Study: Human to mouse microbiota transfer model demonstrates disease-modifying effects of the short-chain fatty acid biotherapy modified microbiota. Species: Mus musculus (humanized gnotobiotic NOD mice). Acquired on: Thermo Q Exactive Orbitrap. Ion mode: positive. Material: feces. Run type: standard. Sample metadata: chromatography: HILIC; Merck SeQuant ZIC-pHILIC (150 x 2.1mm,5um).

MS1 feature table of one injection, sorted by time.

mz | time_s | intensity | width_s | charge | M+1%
217.032 | 894 | 6.0e5 | 18 | - | -
212.061 | 894 | 2.8e5 | 24 | - | -
340.191 | 894 | 2.2e5 | 17 | - | -
89.071 | 895 | 4.2e5 | 48 | - | -
331.050 | 895 | 1.4e5 | 17 | - | -
239.014 | 895 | 1.3e5 | 15 | - | -
454.848 | 895 | 9.5e4 | 14 | - | -
212.078 | 896 | 8.8e5 | 21 | - | -
194.066 | 896 | 1.4e5 | 15 | - | -
212.176 | 897 | 1.2e5 | 21 | - | -
359.235 | 897 | 1.1e5 | 16 | - | -
340.178 | 898 | 1.2e5 | 10 | - | -
398.325 | 898 | 1.1e5 | 39 | - | -
340.294 | 899 | 1.6e5 | 5 | - | -
265.886 | 899 | 1.2e5 | 8 | - | -
379.238 | 899 | 9.6e4 | 35 | - | -
144.066 | 901 | 7.1e5 | 15 | - | -
88.076 | 901 | 2.0e5 | 34 | - | -
206.040 | 901 | 1.1e5 | 14 | - | -
146.093 | 902 | 3.4e5 | 16 | - | -
184.059 | 902 | 2.3e5 | 12 | - | -
228.022 | 902 | 1.2e5 | 12 | - | -
190.119 | 903 | 3.3e5 | 14 | - | -
198.996 | 903 | 3.1e5 | 12 | - | -
404.908 | 903 | 1.2e5 | 11 | - | -
155.032 | 904 | 1.6e5 | 9 | - | -
304.960 | 904 | 1.6e5 | 15 | - | -
115.039 | 904 | 1.5e5 | 12 | - | -
147.077 | 904 | 1.5e5 | 24 | - | -
238.988 | 905 | 2.0e5 | 11 | - | -
212.135 | 906 | 1.5e5 | 19 | - | -
365.106 | 907 | 1.2e5 | 14 | - | -
184.074 | 908 | 1.6e5 | 61 | - | -
302.566 | 908 | 1.1e5 | 25 | - | -
338.935 | 908 | 9.4e4 | 11 | - | -
203.053 | 909 | 1.7e5 | 14 | - | -
340.192 | 909 | 1.4e5 | 17 | - | -
453.410 | 909 | 1.2e5 | 17 | - | -
365.207 | 909 | 1.0e5 | 46 | - | -
453.278 | 911 | 1.3e5 | 16 | - | -
227.199 | 911 | 1.1e5 | 9 | - | -
307.213 | 912 | 1.3e5 | 26 | - | -
340.294 | 913 | 2.1e5 | 9 | - | -
340.341 | 913 | 1.2e5 | 23 | - | -
383.096 | 913 | 1.1e5 | 12 | - | -
362.242 | 913 | 1.0e5 | 28 | - | -
195.136 | 915 | 2.4e5 | 21 | - | -
345.139 | 915 | 1.9e5 | 15 | - | -
355.012 | 915 | 1.4e5 | 15 | - | -
472.378 | 915 | 1.2e5 | 75 | - | -
357.009 | 915 | 1.1e5 | 10 | - | -
367.121 | 916 | 7.1e5 | 14 | 1 | 16
212.112 | 916 | 2.6e5 | 35 | - | -
183.087 | 917 | 3.1e5 | 14 | - | -
362.166 | 918 | 2.3e5 | 15 | - | -
239.646 | 918 | 1.0e5 | 19 | - | -
396.870 | 919 | 1.3e5 | 137 | - | -
474.806 | 920 | 1.2e5 | 44 | - | -
236.897 | 921 | 1.3e5 | 35 | - | -
155.155 | 922 | 1.5e5 | 42 | - | -
356.857 | 922 | 1.1e5 | 68 | - | -
133.061 | 923 | 9.5e5 | 15 | 1 | 8
540.780 | 923 | 1.0e5 | 45 | - | -
424.865 | 924 | 1.1e5 | 22 | - | -
570.848 | 924 | 9.2e4 | 11 | - | -
171.017 | 925 | 9.4e4 | 18 | - | -
155.043 | 926 | 5.0e5 | 16 | - | -
286.181 | 926 | 3.6e5 | 79 | 1 | 29
143.155 | 928 | 2.2e5 | 78 | - | -
307.044 | 928 | 1.1e5 | 39 | - | -
292.909 | 928 | 1.0e5 | 112 | - | -
291.070 | 928 | 1.0e5 | 28 | - | -
340.294 | 930 | 2.2e5 | 29 | - | -
343.308 | 930 | 2.2e5 | 12 | - | -
172.170 | 931 | 1.2e5 | 128 | - | -
333.169 | 931 | 1.1e5 | 16 | - | -
212.079 | 932 | 2.2e5 | 13 | - | -
312.893 | 932 | 9.9e4 | 14 | - | -
212.175 | 932 | 9.1e4 | 22 | - | -
243.171 | 933 | 9.1e4 | 14 | - | -
371.037 | 933 | 3.5e5 | 18 | - | -
212.068 | 933 | 1.8e5 | 38 | - | -
413.791 | 933 | 1.4e5 | 28 | - | -
453.410 | 933 | 1.4e5 | 19 | - | -
415.000 | 933 | 1.2e5 | 18 | - | -
227.199 | 933 | 1.2e5 | 15 | - | -
340.805 | 933 | 1.1e5 | 6 | - | -
340.204 | 934 | 1.6e5 | 55 | - | -
710.815 | 934 | 9.4e4 | 32 | - | -
212.074 | 935 | 3.0e5 | 34 | - | -
393.019 | 935 | 2.7e5 | 14 | - | -
453.278 | 935 | 1.4e5 | 17 | - | -
227.152 | 935 | 1.1e5 | 12 | - | -
137.046 | 936 | 3.6e5 | 20 | - | -
340.718 | 936 | 1.1e5 | 10 | - | -
502.834 | 938 | 9.3e4 | 38 | - | -
212.056 | 939 | 1.4e5 | 12 | - | -
184.980 | 941 | 9.8e4 | 12 | - | -
157.098 | 943 | 9.5e4 | 81 | - | -
340.339 | 944 | 1.5e5 | 8 | - | -
